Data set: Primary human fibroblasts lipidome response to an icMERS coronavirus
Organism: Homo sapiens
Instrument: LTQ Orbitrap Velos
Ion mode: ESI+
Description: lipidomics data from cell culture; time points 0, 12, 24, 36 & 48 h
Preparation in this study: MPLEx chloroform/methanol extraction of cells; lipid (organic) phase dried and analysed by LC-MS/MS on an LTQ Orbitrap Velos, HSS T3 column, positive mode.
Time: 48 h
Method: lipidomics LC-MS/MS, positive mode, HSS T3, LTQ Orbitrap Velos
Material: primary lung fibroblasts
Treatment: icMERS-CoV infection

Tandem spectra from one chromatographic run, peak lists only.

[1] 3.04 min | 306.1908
#,m/z (Th),I(rel)
1,97.0404,7
2,101.1331,12
3,115.1240,16
4,123.0980,5
5,125.0826,18
6,142.9991,15
7,157.0538,7
8,165.0857,14
9,166.0124,6
10,169.1419,12
11,193.0958,5
12,215.1339,16
13,222.0680,5
14,225.0658,9
15,232.1812,68
16,234.1786,5
17,243.0945,100
18,251.1133,8
19,261.2586,32
20,274.1200,7
21,288.3061,78
22,289.2425,33

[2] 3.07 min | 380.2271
#,m/z (Th),I(rel)
1,96.9592,6
2,99.0852,6
3,100.9946,15
4,109.1302,5
5,113.0184,7
6,115.1173,7
7,149.0544,10
8,171.1065,10
9,243.1047,5
10,267.2258,11
11,278.0273,5
12,283.2323,7
13,285.2565,6
14,299.1971,11
15,306.2875,21
16,317.2856,13
17,324.3120,5
18,334.3465,6
19,335.1954,19
20,348.3032,8
21,362.2354,100
22,363.3104,53

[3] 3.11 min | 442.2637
#,m/z (Th),I(rel)
1,99.0249,8
2,111.0699,6
3,115.0321,6
4,117.0656,6
5,123.0354,9
6,125.0065,8
7,155.1556,10
8,164.9908,7
9,249.2288,5
10,337.3794,14
11,339.3230,10
12,345.2271,14
13,361.2934,19
14,368.3029,20
15,379.2787,68
16,382.4218,6
17,392.3462,6
18,397.3243,48
19,407.3949,11
20,424.3664,100
21,425.4068,32
22,433.6756,25

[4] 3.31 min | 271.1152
#,m/z (Th),I(rel)
1,104.9920,22
2,105.9954,2
3,106.9962,9
4,123.0415,17
5,125.0208,9
6,128.9534,29
7,132.9872,2
8,137.0573,12
9,139.0729,3
10,179.0675,2
11,181.0836,4
12,183.0625,2
13,189.0002,3
14,189.0497,8
15,197.0785,76
16,239.0877,3
17,271.1147,100

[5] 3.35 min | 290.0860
#,m/z (Th),I(rel)
1,106.0956,9
2,107.1073,6
3,108.1163,6
4,127.1452,18
5,137.0535,4
6,164.0193,10
7,183.0777,6
8,189.1926,6
9,201.0994,4
10,208.9903,5
11,210.1792,13
12,226.1820,12
13,227.1947,28
14,228.2014,10
15,232.1931,6
16,244.1172,4
17,245.1493,28
18,248.1545,5
19,255.2129,15
20,263.1764,16
21,271.2754,16
22,273.1160,100

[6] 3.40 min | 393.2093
#,m/z (Th),I(rel)
1,148.9821,25
2,150.0855,12
3,163.1684,26
4,177.0910,12
5,228.8156,33
6,249.2531,13
7,262.2614,14
8,281.1934,28
9,290.2927,19
10,295.2253,20
11,308.1236,34
12,320.2733,24
13,333.3645,9
14,347.4254,47
15,350.2414,16
16,351.0409,10
17,358.1861,10
18,359.1295,16
19,375.3724,100
20,376.2549,12
21,384.3100,14
22,384.9800,44

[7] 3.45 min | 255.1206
#,m/z (Th),I(rel)
1,118.0437,3
2,123.0414,29
3,128.0621,3
4,137.0565,4
5,138.0658,7
6,146.0218,3
7,178.0829,4
8,181.0834,98
9,195.1376,36
10,255.1199,100

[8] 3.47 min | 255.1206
#,m/z (Th),I(rel)
1,95.1176,3
2,121.0121,2
3,122.9848,11
4,137.0176,23
5,143.1382,3
6,153.1214,4
7,157.0810,7
8,161.0380,3
9,169.1099,3
10,181.0963,37
11,195.0965,100
12,197.0891,14
13,197.9137,2
14,199.1690,4
15,205.1547,6
16,209.1345,6
17,211.2125,4
18,213.1578,5
19,219.2522,5
20,223.0158,4
21,237.1160,40
22,238.0683,8

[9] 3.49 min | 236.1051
#,m/z (Th),I(rel)
1,97.0883,11
2,128.9535,1
3,129.9573,1
4,138.1276,1
5,150.0316,1
6,177.0544,2
7,178.0627,23
8,179.1065,2
9,180.1102,1
10,190.0627,1
11,194.0560,1
12,218.0935,1
13,219.1019,23
14,236.1047,100

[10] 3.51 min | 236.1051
#,m/z (Th),I(rel)
1,114.9547,12
2,119.0891,6
3,150.1587,18
4,159.0717,16
5,159.9386,3
6,191.1947,7
7,200.2273,4
8,208.1794,4
9,217.7924,18
10,219.0869,100
11,219.9720,12

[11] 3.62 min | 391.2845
#,m/z (Th),I(rel)
1,71.0606,7
2,148.9562,100
3,149.8282,3
4,167.0383,19
5,261.2924,6
6,279.1165,80
7,279.9862,4
8,305.9965,2
9,349.1128,2
10,373.2909,5

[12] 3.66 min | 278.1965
#,m/z (Th),I(rel)
1,106.1019,8
2,137.1235,3
3,185.1086,12
4,188.0706,16
5,204.1154,5
6,213.8638,11
7,215.2181,100
8,222.2056,6
9,242.2010,17
10,260.0542,29
11,260.9430,11

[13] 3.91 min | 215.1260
#,m/z (Th),I(rel)
1,79.0514,3
2,85.9415,3
3,97.0674,100
4,101.0580,9
5,114.8983,3
6,117.0409,2
7,121.1549,11
8,123.0486,32
9,131.0333,2
10,137.1372,11
11,140.1635,3
12,153.1811,6
13,155.1731,26
14,156.9718,9
15,169.0834,3
16,179.2255,6
17,181.1317,20
18,197.1387,25
19,198.1984,6

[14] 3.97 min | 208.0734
#,m/z (Th),I(rel)
1,84.0257,2
2,110.0858,3
3,113.1279,2
4,121.9771,3
5,124.0425,9
6,126.1226,6
7,163.1735,13
8,173.2103,3
9,180.1248,100
10,190.1323,19

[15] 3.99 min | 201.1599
#,m/z (Th),I(rel)
1,55.9429,10
2,88.0065,11
3,99.0816,4
4,101.8862,5
5,114.0780,8
6,115.1341,10
7,123.0683,32
8,127.9817,4
9,138.1001,38
10,140.0209,6
11,142.0797,3
12,145.0322,7
13,156.1600,46
14,159.1715,5
15,160.1044,4
16,168.1204,8
17,173.1163,13
18,181.1822,9
19,183.0323,100
20,184.0414,27

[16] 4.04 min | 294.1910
#,m/z (Th),I(rel)
1,93.9491,36
2,123.0801,51
3,139.8234,42
4,140.1429,100
5,142.9874,43
6,160.1770,40
7,229.1085,50
8,275.9201,42

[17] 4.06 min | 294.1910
#,m/z (Th),I(rel)
1,93.0393,4
2,99.0661,7
3,101.1113,29
4,105.1304,2
5,111.0359,7
6,113.0644,3
7,121.0496,13
8,123.0835,26
9,124.9363,2
10,131.0200,11
11,139.0986,4
12,162.0856,2
13,181.1300,22
14,195.0972,2
15,231.0988,100
16,236.1669,9
17,248.2544,12
18,249.2623,45
19,259.0497,3
20,276.1683,59
21,277.1736,15

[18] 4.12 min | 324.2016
#,m/z (Th),I(rel)
1,118.0812,9
2,123.0477,15
3,132.0283,9
4,138.0599,15
5,140.0407,33
6,153.0793,11
7,167.9889,11
8,208.1770,17
9,224.1941,7
10,229.1499,7
11,250.0150,7
12,261.1481,14
13,265.2833,7
14,266.2673,11
15,268.3188,7
16,277.2089,7
17,279.2180,17
18,289.0725,56
19,292.1231,8
20,296.2279,11
21,306.2743,100
22,307.1448,47

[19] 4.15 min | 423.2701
#,m/z (Th),I(rel)
1,101.0075,8
2,111.0151,7
3,154.1231,15
4,258.2751,13
5,279.1145,8
6,294.1039,7
7,295.3330,19
8,302.2740,13
9,308.7428,9
10,329.2705,12
11,339.4031,12
12,342.3503,9
13,349.3653,7
14,359.7134,7
15,365.3194,23
16,377.6630,10
17,381.3845,10
18,391.0092,11
19,396.9264,10
20,405.3857,100
21,406.3990,45
22,414.7239,77

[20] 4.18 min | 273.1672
#,m/z (Th),I(rel)
1,123.0701,7
2,137.0305,24
3,138.0312,97
4,139.1188,18
5,142.0941,5
6,153.2000,4
7,155.0610,18
8,183.1595,16
9,195.1890,7
10,197.2351,13
11,198.0190,6
12,199.0105,17
13,201.2579,19
14,210.1918,5
15,214.1751,6
16,215.2522,10
17,227.2287,31
18,228.2144,11
19,241.1769,22
20,245.2000,9
21,255.2418,100
22,256.2941,52

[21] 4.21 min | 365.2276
#,m/z (Th),I(rel)
1,113.0588,11
2,115.1090,27
3,120.9645,11
4,157.0203,10
5,168.9604,37
6,211.1566,12
7,217.2280,10
8,229.2569,31
9,249.1858,28
10,259.3026,20
11,265.1761,30
12,291.1852,18
13,293.3006,12
14,295.3464,12
15,302.2501,33
16,305.1541,33
17,307.2394,24
18,311.3867,22
19,316.9658,25
20,329.2787,16
21,347.3285,100
22,348.3843,25

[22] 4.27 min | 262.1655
#,m/z (Th),I(rel)
1,95.1280,11
2,109.1077,4
3,111.0331,14
4,113.0137,14
5,115.0309,5
6,123.1372,11
7,131.0412,4
8,133.0668,5
9,136.9164,5
10,138.9548,22
11,148.0378,4
12,151.1162,4
13,156.9919,3
14,185.2000,9
15,189.1106,5
16,192.0774,8
17,199.1933,11
18,202.2570,4
19,217.2264,23
20,227.1311,41
21,244.0115,54
22,245.0912,100

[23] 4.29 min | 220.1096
#,m/z (Th),I(rel)
1,96.0663,28
2,134.9824,5
3,138.1496,69
4,149.0996,17
5,162.1269,36
6,175.1781,12
7,176.0401,9
8,177.9818,13
9,185.0147,26
10,192.0586,30
11,202.1364,65
12,203.2190,100

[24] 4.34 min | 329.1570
#,m/z (Th),I(rel)
1,123.0300,14
2,125.0653,2
3,136.0000,3
4,136.9684,33
5,137.9339,4
6,139.0777,5
7,165.0630,3
8,179.1729,5
9,181.0386,19
10,183.0660,21
11,195.0974,20
12,197.0448,46
13,211.2519,2
14,237.1147,5
15,239.1688,5
16,251.1012,9
17,253.0363,11
18,255.1290,100
19,269.0990,12
20,283.2553,2
21,299.3347,2
22,311.3267,8

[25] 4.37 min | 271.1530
#,m/z (Th),I(rel)
1,97.0456,9
2,101.0470,18
3,111.0730,8
4,112.0501,5
5,112.9678,100
6,123.0790,23
7,125.0150,5
8,131.0279,5
9,137.0273,18
10,138.9878,46
11,155.1561,6
12,170.0166,21
13,171.0968,40
14,182.9781,5
15,197.0383,66
16,211.2240,11
17,213.1423,9
18,225.1121,8
19,235.0646,16
20,239.1412,26
21,253.2057,63
22,254.2843,7

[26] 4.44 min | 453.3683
#,m/z (Th),I(rel)
1,208.0795,4
2,209.1894,3
3,210.1736,73
4,226.1512,23
5,227.1774,36
6,244.1589,27
7,417.4158,12
8,418.4616,6
9,435.4181,100
10,436.3995,22

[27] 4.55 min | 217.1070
#,m/z (Th),I(rel)
1,86.9613,3
2,111.0144,7
3,117.0789,2
4,128.9337,6
5,133.0611,6
6,155.1002,62
7,156.9904,6
8,158.1033,5
9,161.1125,6
10,170.0971,4
11,173.0314,89
12,175.1520,12
13,189.1204,10
14,199.0875,100
15,200.1526,27

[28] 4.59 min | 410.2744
#,m/z (Th),I(rel)
1,95.0900,13
2,97.0168,36
3,99.0492,21
4,101.0805,19
5,111.1004,11
6,112.9946,13
7,115.0797,25
8,123.0222,59
9,140.9941,24
10,181.1123,19
11,195.0715,19
12,220.1278,22
13,295.2179,13
14,329.2201,23
15,336.3036,19
16,347.2065,14
17,350.1286,11
18,365.2488,31
19,366.2770,20
20,378.2639,17
21,392.2664,100
22,393.3331,22

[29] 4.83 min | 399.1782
#,m/z (Th),I(rel)
1,119.0222,34
2,179.1132,17
3,193.1407,44
4,195.1283,48
5,209.1370,19
6,251.1947,65
7,255.2348,74
8,263.1803,17
9,265.0771,16
10,267.1033,81
11,269.1520,26
12,273.1833,19
13,283.1196,19
14,299.2797,48
15,307.1658,17
16,311.2370,64
17,315.1036,18
18,325.2432,100
19,351.2036,17
20,355.2412,18
21,380.4700,20
22,381.3027,99

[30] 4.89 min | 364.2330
#,m/z (Th),I(rel)
1,95.0545,17
2,97.0020,11
3,99.1024,9
4,101.0744,10
5,111.0656,16
6,113.0057,61
7,115.0065,8
8,123.0776,10
9,137.0937,12
10,141.1359,14
11,153.0840,8
12,167.1713,18
13,195.1703,9
14,227.1547,17
15,238.1201,9
16,276.1322,11
17,301.1528,18
18,304.2711,10
19,318.0863,20
20,319.2706,25
21,346.3575,100
22,347.3004,15

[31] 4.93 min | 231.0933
#,m/z (Th),I(rel)
1,96.0727,11
2,109.0950,22
3,113.0558,9
4,114.9463,10
5,139.0627,7
6,156.1563,9
7,157.1173,18
8,161.1627,4
9,170.1442,3
10,171.1873,17
11,173.8046,14
12,174.9808,100
13,183.1282,18
14,185.0989,11
15,186.2130,11
16,187.1094,9
17,189.0424,25
18,195.1284,3
19,196.1581,5
20,203.1488,26
21,213.2045,82
22,214.1862,66

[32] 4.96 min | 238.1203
#,m/z (Th),I(rel)
1,98.0961,11
2,156.1382,100
3,180.0784,19
4,238.1202,79

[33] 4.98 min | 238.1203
#,m/z (Th),I(rel)
1,156.0735,100
2,163.9858,2
3,178.1328,2
4,180.1277,15
5,220.2264,17
6,221.1519,4

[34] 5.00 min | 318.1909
#,m/z (Th),I(rel)
1,97.0575,16
2,99.1282,35
3,108.9955,21
4,111.1460,14
5,113.0214,42
6,122.9118,15
7,137.0222,24
8,143.0496,14
9,155.0858,21
10,157.0550,31
11,169.1796,19
12,179.0737,18
13,181.1767,14
14,211.2110,16
15,216.1078,34
16,217.1341,19
17,218.0908,17
18,255.1534,97
19,273.1661,99
20,283.0602,52
21,300.2744,44
22,301.2023,100

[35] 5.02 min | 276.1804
#,m/z (Th),I(rel)
1,96.0202,3
2,107.0910,12
3,109.1028,6
4,121.9985,4
5,127.1412,15
6,131.0899,3
7,147.0640,5
8,155.0861,6
9,157.1169,5
10,188.0924,4
11,190.1525,3
12,201.0984,5
13,206.1886,12
14,213.1464,4
15,216.2579,6
16,218.2063,5
17,219.1969,4
18,220.2239,6
19,241.2741,8
20,243.2150,4
21,244.2369,10
22,259.2279,100

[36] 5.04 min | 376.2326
#,m/z (Th),I(rel)
1,98.0671,15
2,113.0043,14
3,115.0333,22
4,123.1194,27
5,140.0830,19
6,195.2358,21
7,209.1653,35
8,210.2231,41
9,261.2831,16
10,271.1132,17
11,279.2718,23
12,280.2012,30
13,286.3545,14
14,296.2855,36
15,303.2411,49
16,313.3099,29
17,314.2482,73
18,317.1630,28
19,342.2938,34
20,359.3638,100
21,360.2737,43
22,368.2229,24

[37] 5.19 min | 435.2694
#,m/z (Th),I(rel)
1,102.1262,19
2,183.0465,14
3,214.2520,12
4,229.1206,10
5,239.1442,15
6,293.3558,15
7,315.2733,12
8,321.0401,14
9,322.7114,16
10,329.3675,12
11,330.9142,20
12,335.0121,14
13,372.2621,75
14,375.2638,28
15,377.2245,19
16,387.4503,12
17,390.3487,54
18,399.2216,33
19,400.3095,14
20,417.3874,100
21,418.2461,31
22,426.3571,21

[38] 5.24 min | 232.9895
#,m/z (Th),I(rel)
1,108.9258,3
2,111.0298,4
3,127.0994,7
4,134.9297,10
5,149.1731,10
6,151.1375,9
7,155.0148,2
8,171.0602,26
9,173.1775,17
10,175.1534,14
11,176.9628,3
12,180.1438,6
13,187.1502,100
14,189.1107,27
15,191.1244,15
16,201.0821,18
17,205.1870,72
18,214.2410,3
19,215.1233,94
20,216.2288,6

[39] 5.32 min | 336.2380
#,m/z (Th),I(rel)
1,95.0978,6
2,97.0867,13
3,99.0945,12
4,108.9838,5
5,115.0117,15
6,116.9870,5
7,121.0719,8
8,123.1085,14
9,136.1371,6
10,141.0595,8
11,145.1171,10
12,200.2263,5
13,209.2050,11
14,221.1382,8
15,245.1871,5
16,262.2271,42
17,273.1933,95
18,278.1625,7
19,306.3605,7
20,317.3108,11
21,318.2663,100
22,319.3113,22

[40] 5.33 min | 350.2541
#,m/z (Th),I(rel)
1,113.0587,34
2,121.9556,30
3,138.8609,30
4,140.1431,37
5,198.9611,34
6,253.0193,35
7,292.2016,100
8,297.1583,32
9,332.3504,31

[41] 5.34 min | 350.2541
#,m/z (Th),I(rel)
1,102.0597,14
2,111.1302,13
3,115.1315,7
4,123.0303,12
5,131.0874,8
6,141.0757,8
7,156.9824,11
8,203.1478,6
9,220.2013,9
10,234.2297,9
11,250.2693,8
12,257.1245,7
13,271.1837,8
14,276.2855,71
15,287.2562,22
16,292.2709,29
17,299.2859,10
18,305.2767,8
19,306.0109,17
20,318.3952,7
21,332.2939,100
22,333.2951,35

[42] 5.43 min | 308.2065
#,m/z (Th),I(rel)
1,99.0502,2
2,101.0406,30
3,115.0863,3
4,126.0510,2
5,202.2497,3
6,204.1671,5
7,210.9726,4
8,217.1126,6
9,218.2226,4
10,235.2733,2
11,248.1940,3
12,250.2441,2
13,263.1352,23
14,265.2483,2
15,273.2914,5
16,276.1939,5
17,280.3088,4
18,291.2177,100

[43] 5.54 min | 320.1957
#,m/z (Th),I(rel)
1,97.1259,15
2,98.9863,100
3,114.9888,38
4,123.1134,15
5,125.0734,46
6,139.1074,44
7,141.1175,17
8,143.1342,39
9,156.9949,43
10,163.1270,26
11,181.1197,17
12,185.0896,16
13,195.1007,39
14,207.1754,27
15,223.2279,19
16,237.1652,21
17,253.3194,14
18,273.2839,21
19,275.2039,19
20,285.2593,16
21,302.2846,85
22,303.1810,81

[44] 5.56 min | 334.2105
#,m/z (Th),I(rel)
1,97.0760,16
2,101.0206,15
3,109.0353,12
4,113.0518,11
5,123.0283,17
6,137.1736,11
7,153.1496,9
8,167.1613,21
9,169.0851,10
10,171.0925,15
11,187.0542,12
12,225.2867,8
13,241.0080,9
14,251.0954,28
15,270.2181,10
16,271.1906,25
17,274.0851,10
18,288.1878,13
19,289.2171,66
20,290.0540,10
21,316.1612,100
22,317.3102,29

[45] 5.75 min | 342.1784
#,m/z (Th),I(rel)
1,106.0390,12
2,123.0349,21
3,165.9693,11
4,170.0164,23
5,172.0198,13
6,182.1328,15
7,201.1022,11
8,225.2178,16
9,239.0743,18
10,247.2278,14
11,252.2523,18
12,254.2554,36
13,270.1703,12
14,279.2322,39
15,282.1102,49
16,284.2896,11
17,286.3353,24
18,295.2302,26
19,297.1959,100
20,324.3524,44
21,325.1455,89
22,328.1814,40

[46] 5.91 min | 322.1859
#,m/z (Th),I(rel)
1,95.0721,9
2,115.0753,7
3,135.0798,16
4,140.1440,8
5,148.1943,7
6,149.0602,8
7,151.8744,6
8,167.7987,7
9,236.1390,22
10,237.1422,46
11,238.1277,48
12,246.1240,10
13,247.1277,39
14,264.1647,7
15,265.1230,18
16,273.9397,7
17,277.1906,100
18,282.8564,6
19,303.1881,24
20,304.1930,17

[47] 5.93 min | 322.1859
#,m/z (Th),I(rel)
1,99.0648,5
2,101.1301,5
3,107.0922,3
4,123.0262,4
5,127.0637,3
6,145.0101,3
7,195.2339,3
8,206.9976,4
9,219.9777,3
10,221.1309,4
11,258.1719,3
12,259.1515,6
13,262.2227,3
14,266.2104,4
15,269.3089,3
16,271.1783,5
17,275.2452,4
18,277.2043,100
19,286.3361,3
20,290.2058,5
21,304.2391,15
22,305.2313,13

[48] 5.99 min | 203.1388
#,m/z (Th),I(rel)
1,73.9982,100
2,112.1071,10
3,113.1042,12
4,123.1179,4
5,140.0548,7
6,143.0220,2
7,155.0940,82
8,156.0906,6
9,156.9518,3
10,167.0204,3
11,170.1369,15
12,185.1750,7

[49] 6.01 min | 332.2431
#,m/z (Th),I(rel)
1,249.1344,20
2,259.1186,25
3,277.1287,5
4,315.1809,100

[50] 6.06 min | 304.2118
#,m/z (Th),I(rel)
1,98.9746,63
2,111.0798,33
3,113.0595,100
4,115.9493,29
5,211.1311,89
6,220.1461,42
7,221.1281,40
8,235.1710,37

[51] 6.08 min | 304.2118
#,m/z (Th),I(rel)
1,101.0754,9
2,109.1259,7
3,113.1397,17
4,125.0950,13
5,141.1294,8
6,143.0865,6
7,161.9381,6
8,169.1918,12
9,211.1353,100
10,233.2556,5
11,239.2003,9
12,241.1813,14
13,244.2381,7
14,245.2726,6
15,251.2565,34
16,258.2682,7
17,259.2936,14
18,260.2957,5
19,269.2487,36
20,274.2087,5
21,286.2344,83
22,287.2576,88

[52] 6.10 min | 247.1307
#,m/z (Th),I(rel)
1,107.1062,4
2,118.8471,9
3,123.0639,5
4,125.0192,4
5,133.1273,6
6,135.1137,8
7,148.9782,25
8,151.1771,5
9,163.1932,3
10,173.0909,12
11,175.1273,7
12,177.0739,5
13,189.1329,16
14,190.9032,9
15,201.2091,25
16,203.1649,19
17,205.1149,28
18,211.1872,2
19,219.0921,84
20,219.8629,3
21,229.1043,100
22,230.2467,13

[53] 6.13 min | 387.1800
#,m/z (Th),I(rel)
1,96.9954,4
2,105.0175,100
3,108.9385,2
4,118.9675,7
5,126.9511,15
6,136.9858,2
7,144.9570,4
8,203.1119,2
9,233.0515,6
10,245.0556,5
11,263.0755,16
12,265.0902,10
13,281.0605,44
14,369.2915,4

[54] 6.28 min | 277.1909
#,m/z (Th),I(rel)
1,113.1304,5
2,132.0530,4
3,146.1696,4
4,147.0717,5
5,149.1806,13
6,175.1357,10
7,177.0538,4
8,181.1949,14
9,201.1345,5
10,203.0024,33
11,205.0193,23
12,215.0755,5
13,217.1287,28
14,219.0489,16
15,221.1051,40
16,231.1531,33
17,235.1700,17
18,241.1823,8
19,245.1149,10
20,249.2227,9
21,259.1031,100
22,260.1067,13

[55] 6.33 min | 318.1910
#,m/z (Th),I(rel)
1,83.1130,15
2,97.0409,22
3,99.0921,18
4,101.0656,11
5,111.0964,14
6,112.9873,69
7,123.0418,18
8,125.0731,26
9,127.0581,17
10,167.1518,26
11,169.0944,14
12,171.1653,30
13,183.0559,15
14,216.1879,11
15,225.2836,19
16,237.2522,16
17,251.2217,11
18,255.2066,21
19,258.2089,16
20,262.2574,13
21,283.2682,24
22,301.1908,100

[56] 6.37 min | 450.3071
#,m/z (Th),I(rel)
1,111.0561,6
2,123.0552,16
3,131.1650,4
4,165.0394,6
5,253.2140,6
6,284.1456,5
7,292.2112,21
8,357.2749,4
9,361.3327,17
10,365.2357,4
11,372.3469,5
12,386.1848,5
13,387.3228,16
14,392.3433,100
15,394.1315,8
16,403.9774,5
17,405.3653,20
18,415.1505,19
19,418.5019,7
20,419.3870,7
21,431.7438,18
22,433.3155,75

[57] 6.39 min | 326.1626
#,m/z (Th),I(rel)
1,168.1592,9
2,192.0868,7
3,207.1025,8
4,211.1230,14
5,219.1256,30
6,224.1573,7
7,243.1562,31
8,251.3005,8
9,252.1965,14
10,262.2510,11
11,266.2702,18
12,267.2906,18
13,269.9878,7
14,273.2502,15
15,281.2235,38
16,282.0756,7
17,289.7084,12
18,291.1723,28
19,294.2059,8
20,298.2919,7
21,308.2865,100
22,309.2900,62

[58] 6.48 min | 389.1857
#,m/z (Th),I(rel)
1,105.0696,100
2,106.0729,55
3,107.0762,14
4,243.1492,3
5,315.1796,2
6,333.1917,51

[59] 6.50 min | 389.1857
#,m/z (Th),I(rel)
1,105.0005,100
2,105.9768,54
3,106.9894,18
4,119.0254,8
5,120.0186,5
6,126.9882,12
7,128.0475,7
8,129.0066,8
9,235.1645,11
10,263.2108,4
11,264.1463,12
12,265.1273,14
13,266.1656,5
14,267.1382,8
15,271.2726,4
16,281.2065,10
17,282.1269,29
18,283.2229,44
19,326.1721,4
20,333.2475,78
21,371.3459,10
22,372.3905,7

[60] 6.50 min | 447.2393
#,m/z (Th),I(rel)
1,95.8815,4
2,181.0234,100
3,185.8460,4
4,201.8871,4
5,216.1244,11
6,217.1282,6
7,221.8853,4
8,232.1166,5
9,252.1778,5
10,289.1041,84
11,319.8317,4
12,344.1603,4
13,348.2197,6
14,400.1943,7
15,402.2381,30
16,407.4278,4
17,407.6501,4
18,407.6721,4
19,447.2350,7

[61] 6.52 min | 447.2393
#,m/z (Th),I(rel)
1,99.0467,3
2,141.1093,24
3,181.0439,7
4,268.1615,3
5,271.2204,6
6,289.1033,100
7,295.1060,7
8,297.1473,4
9,303.3581,3
10,307.1941,5
11,311.1204,12
12,342.1451,3
13,343.1328,6
14,370.3550,3
15,384.3100,4
16,387.2717,13
17,388.2875,16
18,389.3607,10
19,402.3765,38
20,429.4665,24
21,430.2666,8
22,431.1718,47

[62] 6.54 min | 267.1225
#,m/z (Th),I(rel)
1,69.0976,3
2,90.9797,3
3,104.9946,31
4,111.0721,5
5,113.0439,4
6,118.9759,9
7,120.9644,74
8,128.9658,18
9,131.0710,6
10,137.0813,5
11,146.9692,26
12,169.0935,4
13,193.0708,3
14,207.1929,3
15,209.2137,5
16,211.2487,5
17,213.2031,3
18,221.1506,4
19,231.0897,7
20,235.1771,3
21,239.2811,4
22,249.1206,100

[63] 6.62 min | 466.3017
#,m/z (Th),I(rel)
1,123.1318,9
2,142.9990,9
3,238.0892,7
4,239.1143,9
5,379.3247,7
6,381.2546,100
7,382.1038,8
8,392.3636,10
9,403.3613,14
10,406.4316,12
11,407.3081,7
12,408.3604,52
13,409.3036,10
14,410.4953,11
15,417.3265,8
16,419.4188,39
17,420.4651,11
18,421.4123,24
19,431.4647,15
20,448.3876,79
21,449.3137,32
22,450.4102,6
